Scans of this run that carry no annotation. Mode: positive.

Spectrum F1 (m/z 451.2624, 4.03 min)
118.092 13
147.077 12
153.120 12
157.071 13
207.102 14
211.087 13
221.119 29
226.152 12
238.099 12
261.112 15
291.179 14
305.170 13
308.100 11
309.164 11
326.096 12
331.182 11
333.164 12
335.181 33
341.136 11
378.223 14
393.224 24
412.726 15
416.253 13
419.212 13
433.243 11
449.179 17
449.255 32
451.265 100

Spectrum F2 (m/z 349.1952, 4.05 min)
83.048 6
99.044 6
102.061 4
113.060 15
114.059 5
130.102 7
139.072 5
168.103 4
170.120 5
175.138 6
183.121 4
189.125 5
191.146 6
205.109 5
211.154 5
251.128 5
253.122 5
263.085 6
274.189 6
291.200 5
299.161 6
328.080 5
332.175 5
333.122 5
333.203 9
335.223 6
347.184 5
349.197 100

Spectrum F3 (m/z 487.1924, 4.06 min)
97.068 23
109.064 23
123.034 21
125.101 23
143.107 21
153.091 21
177.057 24
178.060 25
189.128 23
197.114 21
230.062 24
241.139 22
251.124 37
254.169 25
261.113 32
265.173 21
293.118 21
297.135 24
325.137 64
326.141 47
332.107 21
333.128 23
371.676 23
423.233 30
451.270 32
453.275 30
485.231 100
485.295 29

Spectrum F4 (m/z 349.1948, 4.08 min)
99.044 7
105.034 7
113.060 10
141.831 7
153.093 7
154.157 9
183.105 9
191.141 8
195.106 9
206.126 8
209.150 7
211.136 8
223.096 7
224.141 10
237.129 9
251.125 7
253.132 8
293.103 9
293.206 7
296.190 7
313.151 8
313.183 8
331.194 8
332.195 8
333.212 9
347.184 7
347.221 7
349.197 100

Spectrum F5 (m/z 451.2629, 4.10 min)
163.041 29
179.074 31
187.115 29
193.084 27
205.121 28
225.112 33
228.129 38
234.125 34
239.094 27
245.142 30
246.166 36
251.125 45
261.105 27
262.111 32
291.160 29
293.137 28
309.168 49
311.104 33
319.104 28
331.230 33
335.187 55
373.148 28
393.225 27
431.248 28
432.396 27
433.257 42
449.213 46
449.253 100

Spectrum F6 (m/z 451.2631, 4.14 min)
101.064 10
123.048 9
127.072 8
141.092 8
149.099 8
150.066 8
155.103 9
167.074 9
184.077 9
195.135 9
207.065 8
217.093 9
235.156 9
241.106 9
251.126 11
277.129 8
298.072 11
309.168 20
335.181 8
354.166 11
375.218 8
394.117 10
415.292 10
417.255 11
433.138 9
433.256 13
449.253 42
451.267 100

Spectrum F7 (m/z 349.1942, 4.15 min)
99.079 20
101.056 24
101.086 21
123.081 33
133.105 26
151.114 22
158.129 20
173.116 28
189.117 19
190.146 22
193.140 23
202.052 24
207.100 19
213.148 55
222.092 23
231.103 28
247.114 20
251.164 20
259.118 20
277.235 20
278.188 20
292.235 28
304.143 25
316.318 30
331.189 22
333.209 20
347.162 20
349.199 100

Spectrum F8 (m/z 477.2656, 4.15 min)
99.036 74
109.066 59
119.097 52
123.050 57
125.097 52
159.120 59
171.086 46
191.105 49
197.129 48
211.141 52
227.130 100
231.123 62
239.128 49
245.136 56
249.147 59
263.089 59
283.105 51
289.165 54
340.130 54
388.715 57
389.658 52
395.268 48
428.747 49
441.257 62
459.260 57
460.252 48
475.258 77
475.296 56

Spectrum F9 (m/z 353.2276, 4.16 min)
75.046 9
101.058 7
109.060 9
121.063 7
133.099 8
141.118 10
149.059 8
149.135 9
163.075 9
167.110 8
173.126 8
176.062 9
178.055 8
183.107 18
195.101 9
197.123 9
201.155 7
209.109 9
211.105 7
225.111 7
257.146 10
263.124 9
270.256 9
272.987 7
333.205 8
351.171 8
351.220 8
353.228 100

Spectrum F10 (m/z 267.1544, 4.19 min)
121.102 16
123.083 17
127.074 25
133.097 16
169.106 13
181.086 21
183.106 23
189.125 9
197.976 14
221.155 15
223.129 23
225.153 26
247.117 22
249.144 20
251.208 17
253.050 31
258.125 22
265.221 23
267.156 100

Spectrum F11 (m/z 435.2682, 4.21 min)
86.058 9
122.093 8
155.066 9
165.095 10
177.051 9
185.053 8
191.066 9
205.112 7
207.070 9
208.060 13
210.119 8
215.125 15
217.166 9
243.126 11
249.133 8
249.190 9
265.186 9
293.089 8
293.137 14
304.142 8
325.201 10
349.209 10
377.238 8
415.234 13
417.262 10
417.318 8
433.259 20
435.271 100

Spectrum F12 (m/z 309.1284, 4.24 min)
93.070 9
99.043 8
114.091 10
117.067 9
119.085 9
123.080 8
139.102 8
141.089 10
143.105 9
149.061 10
151.108 10
169.080 9
179.103 8
193.144 8
196.131 10
203.108 9
212.173 10
225.110 8
227.111 11
227.159 8
233.174 11
235.158 9
249.139 11
251.079 10
273.150 9
291.060 9
307.188 12
309.128 100

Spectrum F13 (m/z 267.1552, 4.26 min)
83.092 21
98.067 17
113.097 15
131.110 15
136.082 18
149.132 18
162.127 13
163.075 18
165.090 9
179.092 22
181.081 15
191.140 15
206.125 13
209.121 17
223.093 18
235.198 12
249.092 6
249.145 50
250.146 12
251.139 13
251.175 14
251.203 16
265.104 14
265.156 25
267.155 100

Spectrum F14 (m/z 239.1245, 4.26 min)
85.034 14
91.054 11
96.093 13
99.949 14
101.057 16
105.034 34
117.086 13
153.090 5
157.111 13
163.001 18
163.075 36
164.076 12
176.115 14
178.126 13
181.124 16
193.081 12
193.120 21
207.144 15
215.064 13
222.115 17
223.113 15
223.164 13
226.095 14
237.086 10
239.123 100

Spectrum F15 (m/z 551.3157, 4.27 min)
115.964 25
125.097 30
173.125 28
175.067 29
184.073 66
233.118 32
250.150 25
251.128 31
260.169 25
269.078 27
278.103 26
294.150 35
306.159 31
306.205 26
307.193 26
317.170 26
324.178 26
333.167 27
337.189 41
391.211 27
433.216 41
478.261 26
516.289 26
532.305 44
533.436 28
549.290 88
549.337 50
551.315 100

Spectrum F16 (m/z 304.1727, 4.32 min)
113.060 100
114.928 10
137.061 22
152.080 26
156.966 26
164.109 26
175.109 26
177.091 13
184.079 29
187.093 16
188.083 14
191.091 20
193.048 18
203.109 14
209.118 19
223.224 20
229.166 19
241.087 16
249.089 16
253.113 13
261.179 11
269.088 11
271.183 13
277.072 12
283.138 24
285.101 19
287.153 15
288.193 22

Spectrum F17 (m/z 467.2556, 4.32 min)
99.050 27
107.041 25
125.059 25
127.076 27
155.081 25
163.082 30
172.129 26
179.109 27
189.133 26
193.084 26
198.080 26
211.102 38
223.146 25
241.087 33
249.128 27
277.141 27
297.136 34
308.142 25
313.193 26
317.217 25
327.190 29
377.190 26
410.665 32
431.273 26
449.249 61
449.287 32
465.208 34
467.250 100

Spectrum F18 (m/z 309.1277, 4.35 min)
93.068 75
113.062 84
117.093 61
137.095 57
141.128 66
146.091 55
148.120 57
163.073 77
169.122 64
173.118 100
175.123 100
187.093 64
195.128 61
209.079 93
211.140 73
221.120 57
222.178 68
224.136 57
231.052 68
257.198 66
271.167 66
275.203 57
288.150 68
291.262 68
291.293 70
293.207 86
299.145 68
307.186 57

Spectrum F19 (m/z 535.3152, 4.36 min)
107.095 30
153.094 35
175.147 25
183.098 27
209.157 27
231.132 31
264.137 28
267.154 26
291.170 26
295.163 27
309.158 29
337.112 32
341.155 32
351.208 29
353.188 31
377.234 28
378.190 28
391.208 28
455.128 28
456.250 30
462.281 27
476.270 26
476.341 27
505.549 35
507.045 29
517.310 30
533.308 100
533.372 44

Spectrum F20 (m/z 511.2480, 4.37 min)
119.088 23
123.083 25
143.107 24
161.117 23
167.069 31
181.100 27
187.071 22
189.108 20
204.064 20
207.148 26
209.136 26
213.111 21
238.069 22
267.124 28
274.162 22
277.208 24
291.108 21
307.189 23
316.125 20
319.121 23
410.245 22
433.331 22
443.283 39
474.159 24
495.281 20
509.219 21
509.262 28
511.253 100

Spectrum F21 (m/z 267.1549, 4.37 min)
105.068 26
107.049 16
109.068 23
109.105 17
117.056 25
119.071 20
119.086 23
123.080 17
123.116 20
127.114 29
133.097 17
139.109 14
167.102 19
169.057 18
173.089 21
185.139 20
186.124 10
194.112 24
205.123 19
220.131 31
221.110 28
233.184 23
237.120 27
249.140 13
249.174 17
267.155 100

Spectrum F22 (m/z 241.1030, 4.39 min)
91.054 19
99.042 16
139.109 17
161.130 18
163.072 20
168.097 24
173.131 23
177.115 22
179.141 16
181.126 14
195.140 16
207.136 19
211.136 27
223.135 29
241.104 100

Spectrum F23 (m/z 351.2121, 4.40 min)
99.081 12
109.068 11
123.076 11
135.064 13
139.074 13
141.061 16
151.116 11
183.120 19
187.092 12
194.144 14
195.095 14
237.016 13
243.109 12
250.099 15
251.108 15
253.854 20
263.191 12
277.118 12
285.094 15
298.156 17
299.195 12
331.189 14
333.164 14
335.217 11
335.250 22
348.066 13
349.192 24
351.212 100

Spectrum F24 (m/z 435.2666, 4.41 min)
93.068 27
95.042 25
113.083 27
133.104 35
151.081 35
168.063 26
177.057 28
192.041 28
193.122 26
223.095 35
225.135 27
234.158 25
241.281 29
245.141 40
278.173 26
318.018 35
320.192 25
348.089 32
361.143 27
379.261 29
416.195 27
417.147 25
417.250 35
427.130 25
428.242 34
433.226 53
433.258 100
435.273 87

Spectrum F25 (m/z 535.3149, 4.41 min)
95.047 28
125.059 21
127.083 24
151.113 23
189.089 23
189.122 25
235.161 23
249.140 24
256.201 26
269.133 22
274.178 23
275.162 24
309.107 22
317.127 31
337.152 23
351.214 23
355.222 30
377.182 23
379.205 27
401.226 25
427.674 25
473.175 26
491.155 26
501.314 31
518.313 34
533.257 28
533.305 97
535.315 100

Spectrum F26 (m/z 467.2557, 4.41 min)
95.084 22
126.061 21
143.071 25
143.123 21
165.090 26
173.086 22
173.133 26
177.091 29
179.074 24
181.054 24
183.087 26
187.090 28
209.083 28
231.050 24
248.137 28
267.092 23
267.148 33
271.088 24
319.198 29
327.232 26
330.204 24
333.207 24
349.208 28
352.218 24
376.776 27
465.245 37
465.278 24
467.258 100

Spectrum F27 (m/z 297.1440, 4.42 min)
85.027 16
95.085 12
106.077 11
107.050 100
108.060 19
113.098 11
121.100 12
129.052 12
129.070 12
133.065 30
147.116 11
149.093 11
161.135 13
163.080 12
170.089 16
179.071 12
190.131 11
201.128 14
211.012 11
213.120 16
231.214 11
245.145 11
250.159 12
264.210 11
278.187 11
278.217 11
279.147 12
295.179 20

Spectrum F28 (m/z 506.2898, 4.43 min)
97.068 62
125.086 63
167.141 62
175.062 60
187.106 67
191.101 58
203.115 73
208.097 60
227.123 75
233.070 56
241.108 69
245.064 60
259.108 63
272.174 62
283.198 62
289.144 67
316.203 71
359.212 69
361.194 67
417.139 60
423.193 58
453.505 63
469.319 69
471.277 100
487.291 67
488.284 81
503.413 63
504.277 62

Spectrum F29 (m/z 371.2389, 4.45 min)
91.056 88
127.074 54
151.118 60
169.090 79
173.118 69
177.060 52
179.106 83
180.139 52
183.097 54
204.146 54
207.139 52
209.145 69
211.131 100
215.131 52
229.134 52
236.110 94
238.061 60
241.136 60
248.163 67
259.101 67
293.208 54
319.196 52
321.108 54
321.213 71
337.212 71
337.242 67
338.093 62
355.256 62

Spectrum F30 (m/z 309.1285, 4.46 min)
93.074 9
95.048 11
99.043 11
99.083 8
100.023 11
116.022 11
118.031 10
137.099 8
166.958 11
169.090 10
175.117 10
183.110 10
187.120 10
193.139 10
195.109 9
207.065 8
217.160 8
223.022 8
250.175 12
254.045 9
254.068 8
275.202 14
289.181 9
291.141 9
301.671 11
307.157 15
307.194 8
309.132 100

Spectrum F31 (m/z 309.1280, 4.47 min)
100.021 14
105.066 8
113.059 7
118.029 11
138.092 8
141.089 9
147.077 8
162.120 9
166.956 12
179.133 8
191.146 9
195.081 7
209.118 8
222.080 8
223.022 8
225.021 7
251.159 7
260.125 8
264.197 8
267.151 8
272.112 8
275.198 9
289.176 8
291.195 17
292.213 8
293.205 11
294.209 8
309.130 100

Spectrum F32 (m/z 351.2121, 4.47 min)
107.082 9
137.101 14
148.115 10
149.135 11
151.101 10
161.102 13
169.121 14
183.099 9
184.073 14
189.125 10
193.125 12
207.062 10
213.123 12
217.189 10
235.149 10
249.089 13
251.231 14
275.119 12
288.169 12
308.167 13
315.195 9
317.188 18
331.139 9
332.122 12
333.205 17
349.194 23
349.221 9
351.214 100

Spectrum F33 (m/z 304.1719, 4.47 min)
113.039 23
113.059 100
121.104 21
133.065 27
135.115 27
137.059 23
162.095 20
182.066 25
184.073 33
185.134 21
197.103 40
208.037 18
213.129 16
225.147 18
237.050 27
237.185 17
239.774 19
251.203 29
261.067 21
264.210 15
267.174 22
269.215 30
275.073 27
284.244 19
284.292 22
285.182 27
286.748 14
287.160 26

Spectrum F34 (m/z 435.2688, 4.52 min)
120.024 8
121.100 7
159.056 7
177.065 7
180.075 7
183.100 7
207.093 7
210.116 7
229.100 9
233.047 8
243.150 7
265.099 7
287.190 9
293.024 8
299.097 7
300.089 8
315.131 8
315.174 8
333.095 8
333.204 8
335.174 8
343.165 7
360.198 8
383.295 8
417.235 10
433.240 9
433.266 20
435.272 100

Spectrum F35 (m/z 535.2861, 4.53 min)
99.040 14
114.093 14
137.080 16
143.105 16
153.056 16
157.126 14
203.123 19
205.098 16
231.133 17
245.119 16
258.144 15
261.112 14
265.105 100
266.104 23
290.144 21
292.145 16
301.176 15
314.054 14
323.186 26
329.149 15
337.080 14
337.200 14
354.195 16
364.232 15
418.230 14
499.296 17
517.365 16
533.313 35

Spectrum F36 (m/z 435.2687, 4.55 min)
97.093 11
98.105 9
153.091 11
163.060 13
169.104 10
185.118 13
185.167 15
187.137 9
191.108 9
227.126 9
229.138 20
235.138 14
241.808 10
257.140 10
269.137 13
293.209 10
295.169 10
317.171 12
326.150 10
373.314 10
401.232 10
402.702 9
415.247 9
421.111 13
433.220 33
433.254 12
433.344 9
435.272 100

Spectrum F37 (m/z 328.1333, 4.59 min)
113.060 100
117.080 3
125.090 3
153.054 3
163.029 5
167.110 3
170.851 5
171.114 3
185.065 13
185.111 4
189.045 6
194.069 22
195.077 8
207.053 14
212.121 3
246.100 4
275.083 5
309.164 3
319.105 7
326.161 3
328.133 9

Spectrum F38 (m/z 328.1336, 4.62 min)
111.078 19
113.059 100
123.078 24
149.095 16
151.110 30
153.083 23
155.137 24
167.091 15
175.096 15
175.146 21
189.122 16
203.100 16
205.120 18
207.070 28
221.151 15
228.123 21
228.891 20
231.169 18
247.094 18
251.155 18
263.130 15
264.929 26
265.139 20
267.161 35
291.195 28
293.201 18
310.232 15
326.196 19

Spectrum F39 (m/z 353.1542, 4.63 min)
85.071 3
93.070 3
107.079 5
107.091 3
107.109 3
123.045 3
123.113 4
139.109 3
149.149 3
159.106 3
166.051 4
166.852 3
167.106 19
175.072 4
183.091 3
197.102 3
217.136 4
233.080 3
254.035 3
295.230 3
308.124 3
309.160 3
333.203 4
341.120 3
342.165 4
351.168 3
351.212 10
353.157 100

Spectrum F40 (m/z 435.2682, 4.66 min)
95.052 11
121.063 9
135.036 12
153.091 12
212.087 11
222.074 10
227.127 21
245.072 10
245.140 18
291.152 9
293.062 13
301.180 9
317.171 14
337.189 12
342.155 10
345.064 10
348.104 11
361.185 9
399.235 9
400.238 10
401.244 11
406.178 15
417.298 9
421.160 11
429.212 10
433.214 10
433.256 29
435.271 100

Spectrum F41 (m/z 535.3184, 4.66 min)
141.094 20
163.085 18
181.084 18
182.085 21
187.158 18
195.105 22
207.134 18
225.132 17
227.142 17
265.124 20
300.144 18
304.090 18
309.209 17
339.127 17
393.234 16
419.241 36
420.234 17
425.306 20
430.153 21
443.300 18
453.255 18
469.169 22
471.215 26
491.315 20
519.297 21
519.329 37
533.309 87
535.322 100

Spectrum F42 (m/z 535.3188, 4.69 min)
81.069 29
109.022 27
163.116 42
168.072 26
169.096 27
184.069 73
189.147 26
197.139 28
203.108 26
207.130 30
220.137 27
239.102 38
245.148 27
247.129 31
266.104 35
267.162 26
307.182 26
350.177 26
359.250 34
391.207 29
393.227 46
453.247 27
471.228 27
517.308 28
518.324 63
519.320 45
533.306 29
535.321 100

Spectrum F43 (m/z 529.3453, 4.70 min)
97.105 20
99.045 25
99.079 18
123.047 18
125.095 38
132.090 23
151.109 20
155.066 18
161.097 22
163.110 18
165.095 21
167.070 21
169.124 18
183.102 26
209.151 20
211.076 19
241.108 19
289.178 21
311.093 20
384.247 21
391.172 20
433.298 20
447.764 21
491.263 21
493.324 19
511.367 19
527.258 41
529.347 100

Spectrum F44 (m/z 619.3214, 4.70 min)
99.048 41
133.099 45
135.115 49
137.102 44
183.102 83
209.116 43
227.125 64
227.926 45
245.136 48
252.021 44
307.091 47
307.196 53
309.122 63
311.160 48
323.200 57
327.161 48
336.152 53
383.205 41
395.073 43
413.216 91
415.227 51
431.230 71
432.225 44
477.701 43
565.294 44
566.375 45
600.292 47
617.341 100

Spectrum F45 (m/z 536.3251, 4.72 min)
123.001 39
124.046 47
127.112 43
181.121 37
184.071 68
185.078 39
189.111 41
190.117 84
196.145 41
201.093 37
217.116 57
233.074 39
267.149 57
273.052 41
277.168 59
357.233 44
366.659 44
368.863 61
393.224 49
419.254 57
461.260 39
500.343 43
517.304 87
518.330 100
526.779 40
533.377 43
534.349 40
536.327 51

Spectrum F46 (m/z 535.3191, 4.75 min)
111.082 19
113.095 20
123.056 21
143.078 18
175.120 21
184.074 20
184.097 29
225.114 19
245.107 21
249.026 20
249.144 29
252.132 18
277.174 30
291.043 20
293.178 19
301.197 19
305.171 31
312.225 18
319.149 26
325.118 18
333.164 19
353.217 22
436.887 19
518.319 54
519.334 18
533.246 28
533.298 22
535.323 100

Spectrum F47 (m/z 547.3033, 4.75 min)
111.082 47
139.071 28
153.093 29
159.095 42
175.098 28
176.107 27
189.110 61
195.087 30
213.110 40
227.124 100
228.137 58
231.124 45
245.137 34
286.172 34
301.162 27
339.192 28
341.197 38
355.209 37
356.210 37
359.205 46
369.215 60
373.219 38
387.202 39
401.219 54
417.261 36
511.273 72
529.298 66
545.265 30

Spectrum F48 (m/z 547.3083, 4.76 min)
175.095 19
189.111 24
199.100 18
213.113 37
217.110 22
217.143 21
227.129 51
231.120 23
245.140 26
261.108 27
265.100 17
341.194 26
355.213 60
359.206 35
369.225 54
371.157 18
373.218 50
387.198 29
387.233 37
401.215 39
402.219 22
415.230 24
471.267 18
511.295 32
529.297 100
530.304 65
545.329 21
547.313 30

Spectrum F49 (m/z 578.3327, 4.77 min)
158.066 58
164.065 71
165.093 64
189.112 56
194.122 71
209.084 62
219.107 58
233.050 64
255.074 58
265.109 60
267.147 87
274.136 55
291.142 62
292.172 56
294.095 58
325.140 56
348.186 65
395.205 62
423.295 62
431.711 64
449.269 60
463.249 65
485.282 55
521.308 100
523.379 58
540.307 58
541.321 75
558.303 56

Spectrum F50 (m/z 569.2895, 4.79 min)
99.045 14
151.074 20
165.087 29
185.115 15
242.126 16
265.114 16
291.189 15
317.206 16
322.112 19
322.166 15
335.166 22
349.216 15
353.123 15
377.236 15
409.237 16
415.227 15
420.848 19
450.676 17
523.893 19
535.326 21
537.242 16
542.382 16
555.381 17
556.334 15
566.381 23
567.273 15
567.328 26
569.292 100

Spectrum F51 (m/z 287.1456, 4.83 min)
93.070 12
97.099 13
113.061 100
114.064 12
121.100 9
125.106 8
134.978 10
139.109 8
167.120 8
191.110 11
235.208 10
249.184 6
251.149 8
253.182 5
258.102 9
258.982 13
262.801 12
263.085 6
269.147 12
271.166 8
271.225 10
281.164 9
285.135 7
285.182 7
287.149 12

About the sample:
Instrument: maXis
Run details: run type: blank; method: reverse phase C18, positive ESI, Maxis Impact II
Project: Lululemon clothes study
Accession: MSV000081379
